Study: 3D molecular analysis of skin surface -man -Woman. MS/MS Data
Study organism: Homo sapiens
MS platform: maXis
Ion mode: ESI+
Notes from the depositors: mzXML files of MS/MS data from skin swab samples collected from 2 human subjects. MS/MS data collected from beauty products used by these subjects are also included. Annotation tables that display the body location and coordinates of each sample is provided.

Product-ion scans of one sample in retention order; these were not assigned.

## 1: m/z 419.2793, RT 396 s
MZ: 86.047 165.973 221.140 266.015 275.164 283.261 295.136 329.887 339.194 347.172 349.657 352.367 357.210 371.220 372.117 400.215 417.380 419.278
Abundance: 129 124 145 140 135 124 137 158 193 129 148 153 229 156 127 135 269 1000

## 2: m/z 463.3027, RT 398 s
MZ: 175.143 215.090 234.816 293.109 327.664 337.331 339.202 377.194 398.237 405.243 417.997 419.973 421.140 424.146 440.707 461.300 461.672 463.304
Abundance: 57 49 58 50 47 43 42 52 46 53 45 46 43 64 42 44 42 1000

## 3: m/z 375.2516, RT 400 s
MZ: 102.945 147.033 169.195 190.065 236.910 239.912 245.074 248.830 291.061 293.170 294.121 339.333 340.173 341.036 345.006 355.310 373.332 375.247
Abundance: 257 169 189 297 223 250 209 412 196 331 257 223 250 291 223 243 304 1000

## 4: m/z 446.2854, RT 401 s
MZ: 131.028 133.086 258.253 266.827 273.151 277.135 320.147 340.210 359.693 385.175 425.742 435.289 436.319 443.272 443.405 443.804 444.351 446.283
Abundance: 153 141 147 160 144 147 153 169 163 204 147 160 166 156 150 144 220 1000

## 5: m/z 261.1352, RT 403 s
MZ: 163.096 174.988 176.880 178.887 197.092 203.056 216.111 217.988 220.023 246.966 251.786 259.073 259.098 259.255
Abundance: 545 691 854 672 782 1000 654 672 981 91 91 218 600 454

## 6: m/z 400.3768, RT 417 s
MZ: 199.066 253.222 273.220 274.181 281.238 283.259 311.294 312.302 313.206 327.189 357.158 363.288 370.752 375.188 377.678 380.219 382.780 400.381
Abundance: 147 226 155 166 132 170 234 147 223 196 177 208 230 181 185 147 211 1000

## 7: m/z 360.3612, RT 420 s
MZ: 158.023 165.128 232.079 256.045 261.835 266.727 268.299 268.321 299.256 314.228 338.224 341.353 342.250 342.309 343.127 343.928 358.298 360.362
Abundance: 137 112 98 66 164 126 112 55 93 52 131 93 93 137 68 76 87 1000

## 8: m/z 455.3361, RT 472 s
MZ: 166.124 168.988 204.815 231.010 277.102 289.037 313.272 324.218 327.210 413.265 414.265 415.149 452.334 452.812 453.214 453.308 453.481 455.332
Abundance: 107 128 158 86 93 137 91 84 88 335 81 109 74 200 93 91 70 1000

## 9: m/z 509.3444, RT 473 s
MZ: 142.898 156.075 174.930 217.268 325.294 327.264 334.238 349.225 356.913 398.687 417.252 441.288 450.195 470.315 470.427 507.336 507.795 509.342
Abundance: 235 235 251 301 273 257 213 262 279 257 213 240 208 208 240 235 262 1000

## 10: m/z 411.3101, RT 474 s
MZ: 115.042 137.131 149.137 153.009 251.180 259.233 275.134 338.124 342.242 347.794 352.793 360.255 370.211 377.120 382.239 386.961 394.399 411.305
Abundance: 379 330 447 330 388 476 505 320 330 330 505 311 456 388 437 320 340 1000

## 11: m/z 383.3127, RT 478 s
MZ: 135.081 200.861 249.775 278.887 285.173 294.018 296.172 299.720 336.173 339.207 340.270 343.211 347.416 374.354 381.185 381.297 381.339 383.311
Abundance: 68 68 61 76 84 87 75 87 62 68 89 65 67 67 68 220 78 1000

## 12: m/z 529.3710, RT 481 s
MZ: 133.088 168.970 233.035 250.178 298.258 313.276 340.279 362.173 371.426 388.293 409.887 413.233 508.656 526.283 526.360 526.390 527.325 529.370
Abundance: 402 246 235 229 240 268 246 279 279 246 251 296 268 246 246 240 302 1000

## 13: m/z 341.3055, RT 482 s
MZ: 95.061 153.160 158.856 228.031 249.260 258.259 285.274 289.962 301.207 308.249 319.218 319.929 323.294 339.105 339.267 341.304
Abundance: 99 125 108 99 119 49 128 99 99 61 93 96 96 113 110 1000

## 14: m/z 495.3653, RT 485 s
MZ: 195.113 210.115 226.944 249.150 311.075 323.230 325.208 335.298 362.931 395.190 399.108 427.242 432.896 455.306 471.818 493.332 493.427 495.365
Abundance: 323 277 213 323 258 303 194 245 271 194 335 181 187 200 226 200 381 1000

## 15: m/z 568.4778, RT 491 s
MZ: 113.080 133.085 227.069 383.240 405.207 430.197 431.932 532.846 536.860 539.477 551.441 552.457 553.733 557.763 562.822 565.365 566.422 568.478
Abundance: 302 321 327 308 308 377 384 346 522 415 321 415 308 497 509 541 308 1000

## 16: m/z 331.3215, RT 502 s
MZ: 104.984 135.002 141.165 149.057 197.234 239.233 255.278 256.271 258.253 270.074 272.872 295.884 307.173 313.216 329.098 329.124 329.244 331.319
Abundance: 340 374 476 259 415 306 333 265 292 286 245 272 292 326 354 279 1000 333

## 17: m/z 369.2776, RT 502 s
MZ: 187.061 220.923 254.106 254.150 256.178 268.252 315.244 327.275 327.754 329.240 331.877 336.267 342.249 352.262 353.200 354.233 367.143 367.650
Abundance: 746 605 633 535 563 648 676 718 746 1000 535 648 620 535 704 591 620 535

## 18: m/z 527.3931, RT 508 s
MZ: 100.993 108.904 225.263 229.145 303.113 363.992 364.774 393.293 409.338 433.173 485.300 507.422 524.412 525.252 525.287 525.403 525.785 527.388
Abundance: 163 133 170 143 187 153 122 122 153 146 194 187 122 143 521 238 177 1000

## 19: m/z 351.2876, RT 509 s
MZ: 75.907 82.946 121.076 128.060 160.146 231.912 240.093 241.010 243.938 282.755 286.276 294.708 295.292 331.299 349.179 349.185 349.261 351.289
Abundance: 99 105 110 99 120 99 122 105 94 117 97 110 120 168 306 314 196 1000

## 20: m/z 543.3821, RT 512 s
MZ: 98.969 135.000 243.155 383.060 406.729 417.243 418.236 474.939 510.021 537.781 540.285 540.349 540.843 540.997 541.275 541.349 541.840 543.381
Abundance: 131 136 148 170 165 142 145 139 148 139 139 580 915 145 170 378 193 1000

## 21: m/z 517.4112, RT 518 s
MZ: 78.892 111.042 111.881 155.183 187.096 197.220 198.241 245.133 255.271 311.144 313.309 342.006 379.919 389.395 457.392 474.796 515.324 515.354
Abundance: 464 491 438 384 1000 393 411 509 554 411 509 411 384 420 428 509 420 857

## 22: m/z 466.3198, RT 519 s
MZ: 209.034 227.056 263.114 268.223 304.049 315.024 329.185 341.226 400.222 414.382 443.241 454.914 455.330 461.983 463.291 463.840 464.330 466.319
Abundance: 32 40 31 41 36 37 36 29 35 29 36 41 41 32 39 68 39 1000

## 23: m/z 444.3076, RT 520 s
MZ: 137.878 146.900 226.946 227.020 278.020 295.210 315.163 323.219 323.246 359.813 380.851 388.242 441.202 441.245 441.274 441.334 442.772 444.306
Abundance: 67 47 51 46 51 68 65 57 69 69 74 54 53 51 54 63 60 1000

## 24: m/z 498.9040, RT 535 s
MZ: 226.949 271.114 362.924 379.089 399.203 402.434 429.172 430.909 431.860 457.259 458.942 466.712 479.263 495.552 496.255 497.233 497.301 497.353
Abundance: 922 567 855 511 645 522 511 1000 556 500 611 611 600 533 811 755 589 544

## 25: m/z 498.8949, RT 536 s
MZ: 123.105 154.173 158.964 181.944 226.952 294.943 323.222 327.245 371.180 375.294 404.741 430.910 463.271 474.258 496.264 496.306 496.343 496.835
Abundance: 317 410 353 302 1000 317 403 353 338 360 381 525 374 396 388 410 331 432

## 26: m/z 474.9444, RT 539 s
MZ: 84.064 236.107 254.934 265.184 270.981 286.795 312.983 323.043 362.926 375.036 405.173 406.942 428.048 432.469 458.316 472.241 473.279 473.352
Abundance: 292 215 210 226 246 179 179 272 272 190 226 200 210 246 195 200 226 1000

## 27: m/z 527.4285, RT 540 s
MZ: 218.107 259.799 314.273 326.127 357.141 432.783 448.734 457.119 459.138 459.189 493.770 508.673 524.601 525.011 525.277 525.405 525.461 527.427
Abundance: 168 268 212 168 196 152 152 160 164 156 160 240 188 160 280 308 164 1000

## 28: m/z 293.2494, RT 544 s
MZ: 97.917 100.077 122.059 135.005 136.122 142.123 158.963 160.052 160.133 161.139 211.997 226.952 227.032 248.149 272.210 273.215 275.217 291.145
Abundance: 101 160 144 111 128 103 207 111 1000 120 130 92 166 128 160 228 120 120

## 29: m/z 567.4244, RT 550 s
MZ: 172.012 226.952 280.694 292.929 312.353 327.341 343.904 362.928 415.193 430.909 431.931 436.983 461.260 563.883 564.866 565.389 565.650 567.423
Abundance: 186 353 160 186 186 164 164 216 190 271 167 230 227 175 197 164 171 1000

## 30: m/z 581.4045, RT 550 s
MZ: 133.088 226.947 378.899 388.198 446.888 447.900 447.975 482.343 511.248 544.284 546.371 562.230 578.072 578.658 579.418 579.500 579.669 581.400
Abundance: 253 380 266 272 342 304 304 386 335 316 304 260 386 456 348 570 297 1000

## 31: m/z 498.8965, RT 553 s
MZ: 158.961 197.044 224.923 226.952 227.965 362.925 372.896 426.209 430.915 451.380 455.118 455.344 469.257 478.210 479.979 487.757 496.331 497.379
Abundance: 114 111 119 198 104 474 119 106 168 173 116 131 109 106 128 119 165 1000

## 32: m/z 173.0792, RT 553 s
MZ: 78.964 87.098 88.033 116.068 117.054 130.122 142.066 144.063 157.804 158.105 159.097 171.090 173.080
Abundance: 101 13 156 119 50 88 80 50 109 109 48 122 1000

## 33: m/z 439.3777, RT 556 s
MZ: 108.056 167.053 217.104 255.882 313.208 354.173 361.737 369.052 371.164 372.178 374.923 376.166 423.293 432.808 437.191 437.233 437.370 439.374
Abundance: 34 44 42 53 39 48 33 37 37 62 34 31 57 43 55 289 42 1000

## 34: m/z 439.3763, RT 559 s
MZ: 80.896 207.957 238.802 256.283 257.757 278.790 309.987 311.155 371.169 372.166 387.278 400.142 401.756 420.375 437.235 437.313 437.799 439.375
Abundance: 97 64 77 104 71 68 75 97 75 75 73 73 75 77 535 111 66 1000

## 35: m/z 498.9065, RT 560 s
MZ: 152.014 158.969 183.001 226.952 306.901 360.228 362.926 385.204 393.339 430.914 430.951 456.830 458.290 467.314 496.289 496.826 497.230 497.271
Abundance: 270 200 220 1000 220 235 580 200 235 770 220 240 230 230 205 220 380 460

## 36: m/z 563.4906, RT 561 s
MZ: 117.102 122.096 141.168 158.964 194.152 197.228 220.939 255.269 288.921 292.910 294.942 298.344 313.311 362.925 430.923 460.358 561.393 563.496
Abundance: 393 235 260 240 265 521 281 428 577 250 347 393 235 1000 291 281 265 479

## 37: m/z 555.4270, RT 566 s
MZ: 142.945 158.964 162.968 298.344 299.356 352.900 381.297 418.941 454.006 488.821 513.307 519.339 551.630 552.631 553.373 553.435 553.632 555.435
Abundance: 205 366 210 249 205 254 254 215 215 219 234 259 444 732 210 210 458 1000

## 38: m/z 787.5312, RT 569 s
MZ: 122.096 226.948 232.904 619.516 654.922 674.801 687.729 707.339 717.057 757.064 765.500 768.620 784.647 784.873 785.184 785.316 785.610 785.919
Abundance: 372 1000 465 457 395 372 434 364 364 527 364 364 372 388 790 628 566 388

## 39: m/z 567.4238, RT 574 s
MZ: 226.951 290.124 292.957 294.937 298.347 362.924 366.395 393.336 465.299 498.869 522.663 532.863 564.638 565.140 565.383 565.488 565.643 567.423
Abundance: 577 124 124 231 124 476 115 115 133 112 198 169 243 121 118 121 222 1000

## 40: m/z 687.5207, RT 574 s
MZ: 226.957 302.205 351.884 447.428 459.207 619.528 620.531 654.699 655.122 661.064 667.059 671.206 683.441 684.432 684.514 684.990 685.430 687.521
Abundance: 271 304 287 293 293 1000 945 298 337 332 403 503 304 503 878 365 547 956

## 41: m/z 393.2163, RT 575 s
MZ: 149.001 149.025 150.033 195.933 212.913 221.745 223.980 225.003 255.974 261.126 336.836 352.855 388.457 391.215 391.243
Abundance: 547 1000 493 67 533 67 480 813 333 333 413 307 400 320 493

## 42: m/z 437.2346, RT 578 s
MZ: 150.975 217.109 236.091 247.760 275.140 285.038 286.037 301.215 367.993 371.170 372.162 372.996 381.200 389.179 398.114 402.274 435.399 437.241
Abundance: 200 164 147 164 147 164 276 173 173 196 218 240 191 218 142 311 147 1000

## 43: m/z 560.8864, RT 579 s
MZ: 135.006 174.030 220.938 226.956 288.925 333.144 339.167 357.149 371.157 379.221 399.815 403.201 422.892 424.895 425.876 444.289 558.814 559.381
Abundance: 616 630 644 548 575 644 575 658 603 562 616 589 589 726 1000 945 685 945

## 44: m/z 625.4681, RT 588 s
MZ: 135.011 226.951 233.214 288.922 352.889 362.930 423.953 451.376 522.373 537.140 571.926 582.146 596.256 610.697 621.525 622.408 623.376 625.465
Abundance: 147 150 144 150 195 153 129 138 123 126 147 198 126 123 150 210 234 1000

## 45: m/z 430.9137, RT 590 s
MZ: 111.038 158.966 191.202 198.976 199.214 226.952 228.955 298.013 311.288 325.297 360.976 362.933 362.975 378.330 428.723 429.192 429.262 429.322
Abundance: 126 170 144 111 131 1000 152 116 227 113 119 209 165 126 144 116 152 170

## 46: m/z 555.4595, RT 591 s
MZ: 183.106 200.948 215.088 226.950 298.339 299.351 305.056 352.892 374.902 432.025 485.796 518.341 548.652 551.630 552.634 553.637 553.725 555.458
Abundance: 53 71 51 74 51 135 57 49 55 61 61 49 55 74 300 124 54 1000

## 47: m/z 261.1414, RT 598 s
MZ: 107.104 127.860 163.828 166.003 195.099 215.108 232.986 247.863 254.302 259.076 259.117
Abundance: 685 871 926 1000 667 500 796 648 333 963 685

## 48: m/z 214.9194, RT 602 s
MZ: 84.918 97.100 100.995 112.930 113.061 116.062 126.035 129.037 131.146 147.052 169.166 181.073 193.997 196.154 198.135 213.102
Abundance: 621 535 724 500 1000 896 535 862 207 896 948 466 896 689 535 776

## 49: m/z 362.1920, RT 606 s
MZ: 115.009 122.096 188.928 250.084 262.144 276.909 277.857 290.165 318.901 323.225 327.253 327.754 344.876 344.964 351.202 359.766 360.176 362.189
Abundance: 480 510 640 460 390 380 380 520 510 440 420 430 390 520 640 820 440 1000

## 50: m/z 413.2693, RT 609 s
MZ: 76.925 133.056 174.031 195.959 202.042 206.891 220.939 245.080 288.277 315.004 337.137 369.787 393.065 410.233 410.302 411.304 411.341 413.267
Abundance: 79 103 84 109 90 94 112 131 94 79 84 109 82 79 90 189 120 1000
